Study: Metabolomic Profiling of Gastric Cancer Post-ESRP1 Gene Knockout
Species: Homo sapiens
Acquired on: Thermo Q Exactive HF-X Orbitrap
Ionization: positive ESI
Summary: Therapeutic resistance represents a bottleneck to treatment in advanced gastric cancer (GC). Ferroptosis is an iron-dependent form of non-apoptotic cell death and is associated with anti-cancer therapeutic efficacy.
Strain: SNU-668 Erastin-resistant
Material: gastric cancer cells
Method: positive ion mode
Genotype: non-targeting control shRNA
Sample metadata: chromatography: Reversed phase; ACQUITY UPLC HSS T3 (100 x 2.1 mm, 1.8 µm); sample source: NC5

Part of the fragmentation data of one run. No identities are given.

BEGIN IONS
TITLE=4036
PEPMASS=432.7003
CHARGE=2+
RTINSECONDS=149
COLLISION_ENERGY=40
70.0290 34
70.0657 100
70.5892 12
84.0446 24
84.0805 18
86.0965 54
87.0557 32
88.0394 73
110.0708 17
115.0888 11
120.0806 68
129.1014 14
133.0609 54
185.0568 28
195.0394 16
212.0648 13
213.0507 14
230.0777 55
411.6742 12
415.1705 14
424.2069 14
488.2508 38
END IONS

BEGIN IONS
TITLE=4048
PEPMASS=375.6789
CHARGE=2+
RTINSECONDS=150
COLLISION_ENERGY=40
70.0657 52
72.0812 21
76.0393 8
84.0449 9
84.0812 18
86.0968 28
87.0556 13
88.0397 17
91.0547 9
115.0869 10
120.0808 100
121.0840 8
127.0862 9
129.1023 10
130.0658 16
132.0801 7
133.0614 18
155.0814 9
159.1128 8
172.0753 9
175.0871 18
190.0860 8
197.1020 7
201.1242 6
235.1069 63
323.6748 38
324.1772 12
488.2557 20
END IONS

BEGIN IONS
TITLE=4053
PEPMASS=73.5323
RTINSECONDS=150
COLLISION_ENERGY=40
55.0548 65
56.0502 9
56.0583 6
61.0112 17
62.0244 35
62.9900 5
71.0296 100
71.5304 16
72.0285 7
END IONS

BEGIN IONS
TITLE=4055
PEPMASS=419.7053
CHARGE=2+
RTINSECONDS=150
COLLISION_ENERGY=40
70.0656 92
71.0863 5
74.0605 6
84.0809 7
86.0965 22
101.0715 24
110.0714 100
129.0659 64
129.1022 7
149.0230 9
155.0809 31
166.0959 5
183.1505 7
200.1026 25
239.1136 8
251.1510 11
279.1459 6
282.6439 7
320.1581 47
320.2296 5
320.6611 17
348.2037 8
355.6785 16
356.1736 6
411.1620 9
429.1741 7
639.3051 12
640.3103 6
END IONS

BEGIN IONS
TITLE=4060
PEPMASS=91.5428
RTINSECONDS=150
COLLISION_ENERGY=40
56.9651 8
62.0239 5
65.0390 29
71.0293 10
72.9377 16
73.0473 100
74.0477 5
82.0142 13
END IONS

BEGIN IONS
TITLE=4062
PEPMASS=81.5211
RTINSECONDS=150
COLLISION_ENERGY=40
62.0243 46
71.0295 100
79.0546 10
END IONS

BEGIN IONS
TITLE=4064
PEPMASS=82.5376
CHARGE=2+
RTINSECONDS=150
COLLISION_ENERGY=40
55.0548 16
62.0243 49
62.5250 8
63.0228 6
71.0296 100
71.5302 20
72.0282 13
80.0348 4
100.0245 11
END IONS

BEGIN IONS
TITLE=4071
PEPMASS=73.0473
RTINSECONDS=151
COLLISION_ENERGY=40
55.0548 71
56.0500 10
56.0580 7
57.0338 4
61.0109 21
62.0243 40
62.5247 4
71.0295 100
71.5301 13
73.0472 86
END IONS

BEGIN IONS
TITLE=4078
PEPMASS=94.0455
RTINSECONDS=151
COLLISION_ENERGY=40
62.0243 41
63.0229 5
71.0295 100
72.0282 15
80.0346 4
82.0141 7
END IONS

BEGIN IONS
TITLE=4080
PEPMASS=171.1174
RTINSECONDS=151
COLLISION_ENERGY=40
69.9834 7
70.9800 8
86.9929 5
87.9939 12
88.9902 10
106.0042 8
107.0006 8
124.1060 16
125.1120 100
126.1156 8
129.0199 8
130.0163 7
171.1167 6
END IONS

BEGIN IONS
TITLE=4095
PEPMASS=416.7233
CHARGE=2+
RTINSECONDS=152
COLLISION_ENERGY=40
60.0452 6
60.0562 7
69.0703 5
70.0656 26
72.0812 30
84.0813 8
86.0968 100
102.0552 4
112.0869 6
115.0865 5
116.0704 10
129.1018 9
130.0976 4
156.1132 10
158.0921 15
173.1277 5
175.1186 31
197.1289 4
225.1230 6
271.1765 10
399.2385 4
END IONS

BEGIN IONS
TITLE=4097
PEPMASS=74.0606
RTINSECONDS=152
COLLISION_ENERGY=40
56.0500 4
57.0339 5
62.0242 17
62.5251 4
63.0231 2
71.0295 42
71.5301 7
72.0281 5
74.0604 100
END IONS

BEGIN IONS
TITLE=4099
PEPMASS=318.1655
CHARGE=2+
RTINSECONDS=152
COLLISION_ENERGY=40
63.2240 8
70.0654 60
72.0814 17
75.0555 7
76.0395 41
84.0812 15
86.0970 79
88.0394 14
93.7369 7
107.8511 7
110.0732 10
120.0808 100
121.0837 13
129.1013 9
132.0800 13
134.0446 12
172.6110 9
189.1233 9
201.1224 17
229.1231 11
237.8964 8
238.1415 14
266.6541 56
267.1548 22
271.1924 7
318.1694 18
385.2295 14
END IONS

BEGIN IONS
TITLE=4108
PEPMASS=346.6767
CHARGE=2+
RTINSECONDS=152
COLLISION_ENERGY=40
70.0656 27
72.0813 8
75.0559 7
76.0396 28
84.0815 7
86.0967 31
87.0563 5
110.0720 4
115.0519 5
115.0872 5
120.0808 95
121.0842 8
129.1032 6
132.0806 11
136.0610 5
215.6333 5
223.1091 9
244.1445 7
266.6518 5
286.6507 4
295.1640 100
295.6653 29
300.1555 7
309.1620 8
346.6791 13
385.2301 5
442.2548 8
470.2497 10
END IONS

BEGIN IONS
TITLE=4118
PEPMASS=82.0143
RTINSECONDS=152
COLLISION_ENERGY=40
55.0548 12
62.0243 47
71.0296 100
82.0141 12
END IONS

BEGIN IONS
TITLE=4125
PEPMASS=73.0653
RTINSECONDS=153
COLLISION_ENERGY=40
55.0184 4
55.0547 61
56.0500 5
56.0581 6
61.0109 17
62.0244 37
62.9901 5
71.0295 100
71.5303 12
73.0650 25
END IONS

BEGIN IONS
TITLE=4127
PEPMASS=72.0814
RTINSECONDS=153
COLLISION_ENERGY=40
55.0184 5
55.0548 100
57.0579 16
61.0111 12
62.9900 4
72.0812 77
END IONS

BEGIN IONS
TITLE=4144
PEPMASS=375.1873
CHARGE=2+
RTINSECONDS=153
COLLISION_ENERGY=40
70.0655 22
75.0559 5
76.0395 14
84.0809 6
86.0965 8
87.0551 6
103.0546 5
115.0502 8
115.0865 8
120.0808 95
121.0840 8
127.0505 5
130.0654 5
132.0806 24
133.0607 5
177.1017 6
189.1006 6
197.1030 5
223.1062 11
235.1062 6
295.1628 6
323.6738 100
324.1749 31
324.6735 5
328.6652 13
329.1667 5
337.6700 6
527.2677 7
END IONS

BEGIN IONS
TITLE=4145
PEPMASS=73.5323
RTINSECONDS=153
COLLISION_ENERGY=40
55.0548 59
56.0499 10
56.0582 7
57.0339 6
61.0111 18
62.0243 43
62.5249 7
62.9902 5
71.0296 100
71.5303 20
72.0285 10
END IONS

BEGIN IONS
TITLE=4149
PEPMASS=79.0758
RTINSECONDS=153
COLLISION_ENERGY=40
51.0238 7
52.0324 5
53.0027 18
53.0392 100
53.6976 5
56.9653 19
60.9499 5
60.9872 7
61.0112 15
62.3058 5
63.9985 33
77.0390 13
END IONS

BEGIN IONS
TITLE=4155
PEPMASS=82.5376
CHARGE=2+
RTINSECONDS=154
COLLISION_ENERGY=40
55.0548 17
62.0243 43
62.5250 7
63.0230 5
71.0296 100
71.5302 18
72.0282 14
80.0347 5
100.0246 12
END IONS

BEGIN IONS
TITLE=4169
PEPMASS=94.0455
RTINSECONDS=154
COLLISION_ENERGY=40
62.0243 37
63.0230 5
71.0295 100
72.0282 14
80.0349 5
82.0141 7
END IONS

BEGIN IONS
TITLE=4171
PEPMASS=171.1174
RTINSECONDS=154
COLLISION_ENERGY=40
68.9826 5
69.9835 10
70.9800 9
86.9930 6
87.9939 16
88.9904 13
105.0034 5
106.0044 12
107.0008 11
124.1058 15
125.1120 100
126.1155 7
129.0203 9
130.0168 8
171.1184 6
END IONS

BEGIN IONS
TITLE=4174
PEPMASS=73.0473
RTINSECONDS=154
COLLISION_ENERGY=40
55.0548 63
56.0500 8
56.0580 6
57.0341 5
61.0110 18
62.0243 38
62.5250 4
62.9902 4
71.0295 100
71.5301 13
73.0472 79
END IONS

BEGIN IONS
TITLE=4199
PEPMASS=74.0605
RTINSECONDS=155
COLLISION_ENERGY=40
56.0501 3
56.9654 2
57.0339 5
62.0244 15
62.5251 2
63.0230 3
71.0295 33
71.5305 6
72.0284 5
74.0604 100
END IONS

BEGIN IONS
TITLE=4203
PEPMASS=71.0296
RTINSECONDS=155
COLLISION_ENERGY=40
53.0023 5
55.0548 100
56.0499 5
57.0578 30
62.0243 23
71.0296 60
END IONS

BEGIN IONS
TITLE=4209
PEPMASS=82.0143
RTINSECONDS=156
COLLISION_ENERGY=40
55.0548 13
62.0243 44
71.0295 100
80.0348 4
82.0141 11
END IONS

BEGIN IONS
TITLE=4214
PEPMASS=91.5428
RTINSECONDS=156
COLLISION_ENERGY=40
56.9654 10
65.0390 25
71.0295 11
72.9374 14
73.0473 100
74.0470 6
82.0138 14
END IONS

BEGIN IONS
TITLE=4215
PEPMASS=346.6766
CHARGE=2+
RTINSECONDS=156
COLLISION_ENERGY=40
70.0659 44
72.0816 14
84.0806 10
86.0969 33
87.0558 10
103.0553 7
110.0714 10
113.8921 6
115.0499 11
120.0808 100
121.0823 6
129.1020 7
136.0612 15
164.8380 6
166.0861 23
295.1642 35
295.6631 11
314.9193 6
323.6749 19
346.6800 16
442.2498 9
470.2508 6
523.7342 5
527.2615 7
END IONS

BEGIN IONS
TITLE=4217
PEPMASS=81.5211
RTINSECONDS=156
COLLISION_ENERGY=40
62.0243 48
71.0295 100
79.0547 11
END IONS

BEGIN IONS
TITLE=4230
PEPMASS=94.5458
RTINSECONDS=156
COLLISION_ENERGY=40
62.0243 40
63.0229 6
71.0295 100
72.0283 18
82.0141 8
END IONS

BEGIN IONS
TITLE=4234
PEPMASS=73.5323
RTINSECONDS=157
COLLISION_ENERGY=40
55.0548 44
56.0500 7
56.0582 4
61.0109 12
62.0243 34
62.5249 5
62.9900 5
71.0295 100
71.5299 13
72.0284 9
END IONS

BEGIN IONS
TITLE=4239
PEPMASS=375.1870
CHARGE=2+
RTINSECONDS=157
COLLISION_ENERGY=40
70.0656 64
76.0394 9
84.0445 27
84.0807 23
86.0967 42
87.0559 12
88.0391 24
110.0707 9
115.0502 9
120.0808 100
121.0830 8
122.9917 8
132.0805 20
132.1015 12
133.0604 21
175.0857 9
181.0623 13
223.1088 9
226.0812 12
235.1064 13
244.0906 34
295.1673 12
323.6743 81
324.1750 26
328.6653 9
357.1733 15
375.1889 27
484.6147 8
END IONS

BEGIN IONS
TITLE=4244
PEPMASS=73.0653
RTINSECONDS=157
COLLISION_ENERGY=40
55.0547 64
56.0501 9
56.0581 8
57.0342 4
61.0108 18
62.0243 39
62.5251 6
62.9900 4
71.0295 100
71.5303 15
73.0652 27
END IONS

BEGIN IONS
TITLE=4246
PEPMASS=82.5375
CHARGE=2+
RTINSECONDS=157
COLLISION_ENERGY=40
55.0548 19
62.0243 41
62.5250 6
63.0230 5
71.0296 100
71.5302 19
72.0282 15
100.0246 12
END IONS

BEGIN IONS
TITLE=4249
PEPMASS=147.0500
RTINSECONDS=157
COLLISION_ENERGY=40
69.9840 41
86.9928 100
91.0541 81
92.0579 37
105.0038 79
119.0674 98
119.0851 53
END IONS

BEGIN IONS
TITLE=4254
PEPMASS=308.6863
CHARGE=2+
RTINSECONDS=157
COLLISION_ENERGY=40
55.0548 13
56.0505 4
70.0657 15
72.0812 100
73.0843 6
76.0221 18
84.0439 9
84.0811 31
86.0968 7
110.0723 4
116.0168 4
118.0881 4
129.1023 42
162.0222 9
170.0586 4
179.0477 13
186.1242 8
226.4815 4
283.1412 4
301.1512 8
400.2183 8
END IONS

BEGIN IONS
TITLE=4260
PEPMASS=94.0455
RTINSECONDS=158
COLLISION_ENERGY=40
62.0243 43
63.0230 4
71.0295 100
72.0282 12
82.0141 7
END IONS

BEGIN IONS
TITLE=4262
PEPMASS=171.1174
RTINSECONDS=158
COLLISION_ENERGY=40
68.9825 6
69.9834 13
70.9801 12
86.9928 8
87.9939 18
88.9903 18
105.0034 6
106.0044 15
107.0009 13
111.0102 4
124.1058 15
125.1120 100
126.1152 8
129.0202 10
130.0166 11
148.0522 4
171.1163 5
END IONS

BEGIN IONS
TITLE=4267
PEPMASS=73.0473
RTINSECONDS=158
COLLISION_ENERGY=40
55.0548 60
56.0499 9
56.0583 7
61.0111 17
62.0243 42
62.5251 6
62.9901 5
71.0295 100
71.5302 11
73.0472 76
END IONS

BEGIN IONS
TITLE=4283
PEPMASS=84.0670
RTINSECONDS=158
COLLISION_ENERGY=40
53.0028 4
56.0501 8
56.0581 5
63.0230 42
72.0283 100
END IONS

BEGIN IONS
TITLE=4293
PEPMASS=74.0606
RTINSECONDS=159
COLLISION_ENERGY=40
56.0500 4
56.9654 2
57.0342 5
62.0243 17
62.5250 3
63.0231 3
71.0296 42
71.5300 7
72.0285 7
74.0604 100
END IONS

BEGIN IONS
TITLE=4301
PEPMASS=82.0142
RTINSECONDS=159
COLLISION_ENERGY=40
55.0548 15
62.0243 50
71.0295 100
80.0348 4
82.0142 12
END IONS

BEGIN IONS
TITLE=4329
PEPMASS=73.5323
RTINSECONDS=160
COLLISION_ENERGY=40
55.0548 56
56.0500 9
56.0579 6
57.0343 5
61.0110 18
62.0243 41
62.9897 4
71.0295 100
71.5303 17
72.0285 10
END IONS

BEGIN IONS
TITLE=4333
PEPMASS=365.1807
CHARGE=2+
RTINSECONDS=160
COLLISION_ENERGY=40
70.0656 100
72.0813 12
79.8160 5
84.0445 7
84.0808 7
86.0972 11
91.0542 21
110.0713 7
119.0494 13
124.0870 50
129.1016 7
136.0753 87
137.0794 9
147.0434 7
183.1485 6
215.6506 6
227.1128 22
233.1277 5
235.1206 7
263.1145 6
283.6490 56
284.1538 14
284.6579 5
303.0319 9
356.1551 8
469.2392 9
525.0591 6
566.2893 12
END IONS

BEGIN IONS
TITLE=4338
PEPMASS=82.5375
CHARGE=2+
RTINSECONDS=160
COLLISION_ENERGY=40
55.0547 19
62.0243 49
62.5249 7
63.0230 6
71.0295 100
71.5302 18
72.0282 13
100.0244 10
END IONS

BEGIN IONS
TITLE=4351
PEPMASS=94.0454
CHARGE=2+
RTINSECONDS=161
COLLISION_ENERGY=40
62.0243 41
62.5249 7
63.0230 5
71.0295 100
71.5302 17
72.0282 13
82.0141 7
100.0245 6
END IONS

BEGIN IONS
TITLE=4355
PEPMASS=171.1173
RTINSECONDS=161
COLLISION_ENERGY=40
68.9826 6
69.9833 13
70.9801 14
86.9930 8
87.9939 20
88.9904 19
105.0038 7
106.0044 16
107.0006 15
111.0103 5
112.0059 4
124.1058 17
125.1121 100
126.1152 7
129.0205 12
130.0166 10
148.0512 7
149.0491 4
171.1184 5
END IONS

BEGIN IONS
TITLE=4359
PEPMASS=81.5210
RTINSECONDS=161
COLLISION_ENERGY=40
62.0243 46
71.0295 100
79.0546 12
END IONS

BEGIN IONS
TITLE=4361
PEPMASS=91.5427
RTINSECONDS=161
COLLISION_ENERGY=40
56.9652 7
57.9844 5
62.0243 6
65.0391 100
66.0418 4
71.0295 9
72.9374 13
73.0472 100
74.0474 6
82.0142 12
END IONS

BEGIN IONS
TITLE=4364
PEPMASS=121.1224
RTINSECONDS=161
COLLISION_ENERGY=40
65.0388 60
79.0544 35
91.0544 52
93.0702 69
103.0545 43
104.0569 100
END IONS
